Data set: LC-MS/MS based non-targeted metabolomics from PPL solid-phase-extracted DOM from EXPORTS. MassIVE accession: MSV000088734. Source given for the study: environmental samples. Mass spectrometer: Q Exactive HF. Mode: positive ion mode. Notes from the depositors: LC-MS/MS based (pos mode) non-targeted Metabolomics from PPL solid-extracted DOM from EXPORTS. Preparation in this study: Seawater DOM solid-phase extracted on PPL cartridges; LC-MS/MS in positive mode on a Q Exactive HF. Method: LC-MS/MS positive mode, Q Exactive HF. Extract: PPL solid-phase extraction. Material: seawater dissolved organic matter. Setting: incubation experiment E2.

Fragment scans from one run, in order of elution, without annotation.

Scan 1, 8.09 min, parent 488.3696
weak (<20%) | 57.071	125.096	135.081	153.091	203.128	303.322
strong (>20%) | 74.097	170.117	202.144

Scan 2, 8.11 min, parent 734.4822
weak (<20%) | 147.186	183.180	469.857
strong (>20%) | 74.097	183.162	185.159

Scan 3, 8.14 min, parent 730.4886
weak (<20%) | 57.071	147.186	185.159	292.227	403.291
strong (>20%) | 74.097	183.162

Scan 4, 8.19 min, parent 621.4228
weak (<20%) | 147.186	185.159	222.807	621.421
strong (>20%) | 74.097	183.163

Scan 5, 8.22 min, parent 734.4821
weak (<20%) | 147.186	219.072	303.326	516.145	679.968
strong (>20%) | 74.097	183.162	185.159

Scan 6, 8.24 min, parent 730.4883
weak (<20%) | 147.186	185.159	292.229	303.334	401.291
strong (>20%) | 74.097	183.162

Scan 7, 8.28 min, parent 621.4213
weak (<20%) | 69.045	147.186	185.159
strong (>20%) | 74.097	183.162	621.419

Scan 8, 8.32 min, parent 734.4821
weak (<20%) | 147.186	217.766	217.791	301.912	303.343	438.466	700.707
strong (>20%) | 74.097	183.162	185.160

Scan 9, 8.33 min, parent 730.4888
weak (<20%) | 147.185	185.159	292.229	401.293	403.291
strong (>20%) | 74.097	183.162

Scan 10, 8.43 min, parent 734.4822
weak (<20%) | 147.186	196.136	224.285	264.152	403.289
strong (>20%) | 74.097	183.162	185.159

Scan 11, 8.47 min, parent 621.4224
weak (<20%) | 147.186	185.159	621.423
strong (>20%) | 74.097	183.162

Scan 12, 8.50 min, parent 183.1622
weak (<20%) | 57.071	72.938	90.948	95.086	113.964	118.967	131.974	155.975	159.969
strong (>20%) | 74.097

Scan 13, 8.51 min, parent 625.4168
weak (<20%) | 51.941	147.186	333.761	533.781	569.180
strong (>20%) | 74.097	183.163	185.159

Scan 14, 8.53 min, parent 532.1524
weak (<20%) | 57.071	222.939	294.899
strong (>20%) | 74.097	400.984	402.964	418.995	532.152

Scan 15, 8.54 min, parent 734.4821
weak (<20%) | 75.100	114.920	147.186	169.843	184.166	219.752	294.225
strong (>20%) | 74.097	183.162	185.159

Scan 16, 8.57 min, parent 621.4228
weak (<20%) | 147.186	185.159	621.424
strong (>20%) | 74.097	183.162

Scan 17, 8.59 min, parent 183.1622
weak (<20%) | 57.071	72.938	90.948	95.086	131.974	141.959	155.085	159.969
strong (>20%) | 74.097	113.964

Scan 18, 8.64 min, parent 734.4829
weak (<20%) | 57.071	75.100	147.186	294.228	403.295	481.759
strong (>20%) | 74.097	183.162	185.159

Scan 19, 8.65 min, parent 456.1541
weak (<20%) | 216.892	216.919	303.312	324.985	342.995
strong (>20%) | 73.047	74.097	91.058	359.028	456.154

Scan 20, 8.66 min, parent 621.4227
weak (<20%) | 147.186	185.159	216.926
strong (>20%) | 74.097	183.163

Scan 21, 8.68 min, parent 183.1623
weak (<20%) | 56.943	57.071	72.938	90.948	95.086	118.967	131.974	159.970
strong (>20%) | 74.097	113.964

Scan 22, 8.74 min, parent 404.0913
weak (<20%) | 57.070	75.100
strong (>20%) | 74.097	140.038

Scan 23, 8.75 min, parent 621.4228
weak (<20%) | 147.185	185.160	218.851	621.414
strong (>20%) | 74.097	183.162

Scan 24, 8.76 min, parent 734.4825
weak (<20%) | 56.069	67.056	147.186	219.871	303.322	622.137
strong (>20%) | 74.097	183.163	185.159

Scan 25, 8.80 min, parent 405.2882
weak (<20%) | 140.038	185.159	216.807	303.313	303.351	344.653
strong (>20%) | 74.097	216.781

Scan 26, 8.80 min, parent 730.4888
weak (<20%) | 147.186	218.052	292.230	303.337
strong (>20%) | 74.097	183.162	185.159

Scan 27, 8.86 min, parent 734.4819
weak (<20%) | 147.185	173.875	219.859	219.883	303.320	453.821	610.440
strong (>20%) | 74.097	183.162	185.159

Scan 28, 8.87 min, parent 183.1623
weak (<20%) | 57.071	72.938	118.967	131.975	155.975	159.946	159.969	168.094
strong (>20%) | 74.097	113.964

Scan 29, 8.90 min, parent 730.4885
weak (<20%) | 147.186	185.159	218.050	292.228	403.290
strong (>20%) | 74.097	183.162

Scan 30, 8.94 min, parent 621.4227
weak (<20%) | 147.185	185.159	219.920
strong (>20%) | 74.097	183.162
